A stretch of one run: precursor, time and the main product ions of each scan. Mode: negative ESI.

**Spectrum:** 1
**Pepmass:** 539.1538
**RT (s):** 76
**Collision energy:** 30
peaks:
61.990 <23>; 78.955 <25>; 145.038 <31>; 155.063 <26>; 156.067 <80>
174.017 <39>; 239.074 <20>; 286.049 <29>; 292.036 <22>; 299.061 <37>
303.239 <100>; 307.132 <37>; 343.061 <55>; 350.209 <24>; 350.220 <32>
377.243 <25>; 396.248 <68>; 414.088 <26>

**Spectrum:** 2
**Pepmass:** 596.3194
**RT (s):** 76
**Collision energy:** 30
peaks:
139.019 <29>; 152.995 <100>; 156.066 <9>; 171.007 <54>; 227.060 <15>
236.089 <38>; 246.093 <31>; 281.242 <82>; 314.042 <17>; 314.066 <96>
346.097 <96>; 407.257 <69>; 569.334 <23>

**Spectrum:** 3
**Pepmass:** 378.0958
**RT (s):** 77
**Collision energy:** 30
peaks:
65.999 <10>; 78.959 <91>; 96.008 <21>; 98.027 <12>; 99.012 <12>
112.004 <17>; 112.040 <12>; 112.045 <19>; 124.005 <22>; 129.019 <18>
134.987 <14>; 142.053 <9>; 149.037 <100>; 150.022 <14>; 163.021 <30>
177.029 <41>; 182.048 <24>; 209.060 <54>

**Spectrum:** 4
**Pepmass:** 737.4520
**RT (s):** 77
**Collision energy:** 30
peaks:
522.288 <1>; 737.454 <100>

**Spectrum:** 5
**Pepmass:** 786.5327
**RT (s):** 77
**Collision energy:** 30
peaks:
179.068 <2>; 290.254 <1>; 570.474 <1>; 737.422 <3>; 737.456 <5>
748.489 <1>; 748.539 <1>; 750.550 <28>; 750.607 <2>; 786.534 <100>

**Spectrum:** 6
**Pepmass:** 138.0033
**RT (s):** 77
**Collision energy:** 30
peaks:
42.001 <21>; 45.994 <31>; 57.038 <21>; 81.951 <62>; 92.024 <26>
108.023 <100>; 111.940 <68>

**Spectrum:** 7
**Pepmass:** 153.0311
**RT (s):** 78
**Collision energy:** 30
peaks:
96.966 <100>

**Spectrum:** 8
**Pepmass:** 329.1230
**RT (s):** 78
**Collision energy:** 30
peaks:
267.175 <100>

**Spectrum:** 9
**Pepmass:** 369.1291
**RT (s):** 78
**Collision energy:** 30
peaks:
41.999 <1>; 54.040 <2>; 97.019 <2>; 98.006 <4>; 98.023 <2>
126.056 <100>; 136.010 <3>; 138.057 <5>; 140.018 <17>; 151.999 <3>
155.026 <4>; 157.040 <5>; 166.010 <3>; 180.028 <11>; 184.058 <23>
194.056 <2>; 226.071 <11>

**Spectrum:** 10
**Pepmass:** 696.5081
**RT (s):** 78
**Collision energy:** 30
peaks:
578.268 <1>; 614.448 <1>; 669.498 <67>; 696.509 <100>

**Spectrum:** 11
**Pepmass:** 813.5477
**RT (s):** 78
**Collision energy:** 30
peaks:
61.988 <100>; 669.474 <1>; 669.496 <1>; 669.517 <2>; 696.522 <5>
752.561 <8>; 753.547 <7>; 786.547 <7>; 813.554 <49>

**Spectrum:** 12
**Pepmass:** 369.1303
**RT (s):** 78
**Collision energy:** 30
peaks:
54.035 <8>; 61.991 <9>; 79.960 <10>; 98.006 <25>; 98.025 <36>
126.056 <100>; 136.040 <13>; 137.031 <10>; 138.059 <16>; 140.016 <69>
141.996 <12>; 147.054 <10>; 151.996 <15>; 155.070 <10>; 157.046 <17>
170.048 <18>; 205.054 <16>; 212.060 <12>

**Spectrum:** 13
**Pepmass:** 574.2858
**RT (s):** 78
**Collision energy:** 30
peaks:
61.990 <40>; 112.018 <16>; 156.069 <79>; 185.046 <90>; 210.048 <36>
226.075 <25>; 276.209 <5>; 278.218 <59>; 296.069 <26>; 367.089 <18>
367.116 <100>; 373.101 <18>; 385.112 <87>; 385.135 <66>

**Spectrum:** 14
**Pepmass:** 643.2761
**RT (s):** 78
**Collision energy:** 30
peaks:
117.019 <19>; 163.017 <5>; 498.280 <3>; 525.306 <3>; 643.271 <100>

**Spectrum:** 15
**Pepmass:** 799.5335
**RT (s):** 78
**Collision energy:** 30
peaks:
61.988 <100>; 684.506 <43>; 753.541 <36>; 772.533 <18>

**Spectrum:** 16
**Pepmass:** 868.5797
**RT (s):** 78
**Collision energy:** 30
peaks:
89.024 <10>; 117.019 <50>; 570.477 <2>; 750.552 <100>; 750.631 <2>
750.674 <1>; 794.521 <2>; 868.582 <34>

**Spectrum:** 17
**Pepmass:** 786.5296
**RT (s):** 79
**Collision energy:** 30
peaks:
570.492 <10>; 588.462 <2>; 597.456 <2>; 750.550 <81>; 750.641 <1>
786.530 <100>

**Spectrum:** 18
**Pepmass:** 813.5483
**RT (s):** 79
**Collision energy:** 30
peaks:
61.989 <100>; 750.562 <14>; 753.570 <16>; 786.536 <14>; 813.548 <49>

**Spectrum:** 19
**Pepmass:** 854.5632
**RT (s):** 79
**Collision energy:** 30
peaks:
45.037 <3>; 89.022 <11>; 117.019 <49>; 303.226 <2>; 556.479 <4>
736.494 <2>; 736.542 <100>; 780.596 <37>; 854.566 <30>

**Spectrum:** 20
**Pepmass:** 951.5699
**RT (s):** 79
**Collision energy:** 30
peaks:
679.378 <1>; 736.555 <1>; 765.481 <1>; 863.482 <5>; 919.541 <6>
919.599 <1>; 951.576 <100>

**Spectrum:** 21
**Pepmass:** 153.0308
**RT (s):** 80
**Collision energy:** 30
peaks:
42.000 <100>

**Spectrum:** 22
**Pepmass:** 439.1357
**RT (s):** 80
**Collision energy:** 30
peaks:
42.000 <13>; 45.036 <2>; 61.990 <4>; 126.056 <8>; 143.034 <12>
146.069 <24>; 160.044 <12>; 177.028 <9>; 190.053 <9>; 191.059 <16>
206.083 <3>; 248.064 <14>; 249.048 <8>; 250.067 <100>; 288.073 <6>

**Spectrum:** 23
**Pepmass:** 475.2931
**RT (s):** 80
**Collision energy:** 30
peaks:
78.959 <3>; 152.995 <3>; 208.033 <2>; 239.236 <1>; 375.225 <3>
393.241 <47>; 448.284 <100>

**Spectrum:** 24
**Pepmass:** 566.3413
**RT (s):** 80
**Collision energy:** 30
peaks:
78.958 <1>; 126.058 <1>; 152.995 <3>; 282.045 <1>; 283.260 <3>
377.246 <4>; 405.269 <1>; 405.281 <1>; 423.287 <7>; 448.295 <2>
451.313 <1>; 451.349 <1>; 564.578 <1>; 566.345 <100>

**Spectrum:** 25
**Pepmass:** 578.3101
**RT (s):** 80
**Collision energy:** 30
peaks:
61.988 <8>; 152.996 <8>; 153.006 <6>; 281.258 <11>; 296.050 <3>
512.269 <19>; 551.326 <4>; 566.355 <30>; 578.307 <100>

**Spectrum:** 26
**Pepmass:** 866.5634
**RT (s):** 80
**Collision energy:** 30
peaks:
89.028 <16>; 117.018 <27>; 748.515 <64>; 748.527 <18>; 748.542 <100>
748.580 <18>; 792.560 <42>

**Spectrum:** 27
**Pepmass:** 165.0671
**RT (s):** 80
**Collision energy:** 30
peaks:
74.991 <5>; 77.041 <14>; 81.948 <20>; 81.962 <25>; 82.962 <100>
91.030 <16>; 121.031 <60>; 138.008 <19>

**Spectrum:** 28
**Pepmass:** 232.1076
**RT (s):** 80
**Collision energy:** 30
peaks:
41.999 <13>; 61.989 <38>; 82.066 <19>; 114.938 <100>

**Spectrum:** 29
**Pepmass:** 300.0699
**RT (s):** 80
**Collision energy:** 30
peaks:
52.022 <5>; 61.989 <31>; 79.958 <12>; 80.013 <100>; 87.011 <24>
108.006 <95>; 108.018 <20>; 138.969 <15>; 151.999 <44>

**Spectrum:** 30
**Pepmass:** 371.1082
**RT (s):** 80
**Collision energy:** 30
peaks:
59.016 <20>; 61.991 <11>; 95.918 <9>; 112.017 <25>; 112.025 <10>
124.040 <29>; 127.062 <16>; 138.058 <11>; 140.038 <22>; 143.997 <28>
156.064 <59>; 171.034 <25>; 196.034 <13>; 211.058 <100>; 212.056 <21>
218.050 <28>

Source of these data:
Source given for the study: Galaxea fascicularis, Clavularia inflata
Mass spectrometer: ABI Sciex 6600 TripleTOF
Method: HILIC, negative mode
Material: whole coral holobiont
Treatment: control (27 °C)
Time: 72 h
Sample: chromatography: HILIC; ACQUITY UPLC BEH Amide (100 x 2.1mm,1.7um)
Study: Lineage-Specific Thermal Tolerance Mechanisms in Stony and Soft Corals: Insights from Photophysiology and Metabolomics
